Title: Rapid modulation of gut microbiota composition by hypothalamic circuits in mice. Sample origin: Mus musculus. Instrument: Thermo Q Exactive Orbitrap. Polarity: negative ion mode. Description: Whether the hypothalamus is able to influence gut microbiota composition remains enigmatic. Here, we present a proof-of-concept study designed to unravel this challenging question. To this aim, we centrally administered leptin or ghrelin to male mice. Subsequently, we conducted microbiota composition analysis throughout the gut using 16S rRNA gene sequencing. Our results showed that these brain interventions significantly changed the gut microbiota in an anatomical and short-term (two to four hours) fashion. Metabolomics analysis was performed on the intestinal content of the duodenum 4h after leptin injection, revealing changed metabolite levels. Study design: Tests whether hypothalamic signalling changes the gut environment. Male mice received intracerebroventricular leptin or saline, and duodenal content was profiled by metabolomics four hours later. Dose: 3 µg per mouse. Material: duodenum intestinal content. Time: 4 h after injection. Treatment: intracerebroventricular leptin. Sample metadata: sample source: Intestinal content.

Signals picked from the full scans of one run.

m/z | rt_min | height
332.9164 | 30.97 | 3.0e4
167.0473 | 30.97 | 2.6e4
82.0302 | 30.97 | 2.6e4
175.0620 | 30.97 | 2.5e4
83.0255 | 31.02 | 4.7e5
66.0097 | 31.02 | 4.5e5
140.0114 | 31.02 | 6.2e4
112.9828 | 31.02 | 5.1e4
149.9891 | 31.02 | 3.7e4
166.8341 | 31.02 | 2.7e4
189.0418 | 31.02 | 2.7e4
247.9888 | 31.02 | 2.7e4
187.0266 | 31.02 | 2.7e4
124.0185 | 31.02 | 2.5e4
140.9874 | 31.08 | 7.5e4
135.0213 | 31.08 | 5.0e4
280.8538 | 31.08 | 2.6e4
92.0107 | 31.13 | 4.0e4
200.0323 | 31.13 | 2.7e4
295.2279 | 31.13 | 2.5e4
90.9805 | 31.18 | 1.2e5
145.0159 | 31.18 | 2.4e4
182.9981 | 31.24 | 3.3e5
313.0982 | 31.24 | 3.5e4
132.9931 | 31.29 | 7.8e5
173.0575 | 31.29 | 3.6e4
146.9479 | 31.29 | 2.4e4
204.9741 | 31.35 | 3.1e4
188.8620 | 31.35 | 2.8e4
132.0679 | 31.35 | 2.6e4
263.8911 | 31.40 | 3.1e4
156.0675 | 31.40 | 2.8e4
124.0417 | 31.40 | 2.6e4
121.9526 | 31.45 | 3.1e4
82.9724 | 31.51 | 4.7e5
66.0098 | 31.51 | 4.2e5
182.9828 | 31.56 | 4.4e5
86.9973 | 31.56 | 2.5e4
157.8731 | 31.56 | 2.4e4
121.9454 | 31.61 | 8.9e5
147.9714 | 31.67 | 2.6e4
109.0170 | 31.67 | 2.4e4
156.0063 | 31.72 | 1.2e5
255.0876 | 31.72 | 3.0e4
167.0111 | 31.72 | 2.7e4
140.9873 | 31.78 | 7.2e4
128.9956 | 31.83 | 2.7e4
83.0256 | 31.88 | 4.5e5
183.0052 | 31.88 | 1.4e5
291.8986 | 31.88 | 3.0e4
132.8691 | 31.94 | 9.3e5
143.0724 | 31.94 | 2.4e4
66.0098 | 31.99 | 4.3e5
126.9817 | 31.99 | 2.6e4
127.0526 | 32.04 | 2.4e4
146.9640 | 32.15 | 1.2e5
140.9873 | 32.15 | 7.0e4
112.9914 | 32.21 | 7.6e4
244.9857 | 32.21 | 4.6e4
228.9022 | 32.21 | 4.2e4
137.0117 | 32.21 | 3.6e4
186.0426 | 32.21 | 3.3e4
121.9526 | 32.21 | 2.8e4
158.9921 | 32.21 | 2.5e4
82.9724 | 32.26 | 4.4e5
66.0097 | 32.26 | 4.2e5
182.9978 | 32.26 | 3.4e5
146.9733 | 32.26 | 6.0e4
229.0852 | 32.26 | 3.9e4
91.0271 | 32.31 | 1.6e5
90.9805 | 32.31 | 1.2e5
182.9732 | 32.31 | 4.3e4
154.9198 | 32.31 | 2.7e4
90.9848 | 32.42 | 2.5e4
229.0879 | 32.53 | 4.0e4
145.0154 | 32.53 | 2.5e4
182.9732 | 32.58 | 6.1e4
168.0314 | 32.58 | 2.8e4
204.0421 | 32.58 | 2.6e4
66.0097 | 32.64 | 3.7e5
211.0363 | 32.64 | 2.9e4
182.9230 | 32.74 | 8.6e4
66.0097 | 32.85 | 4.7e5
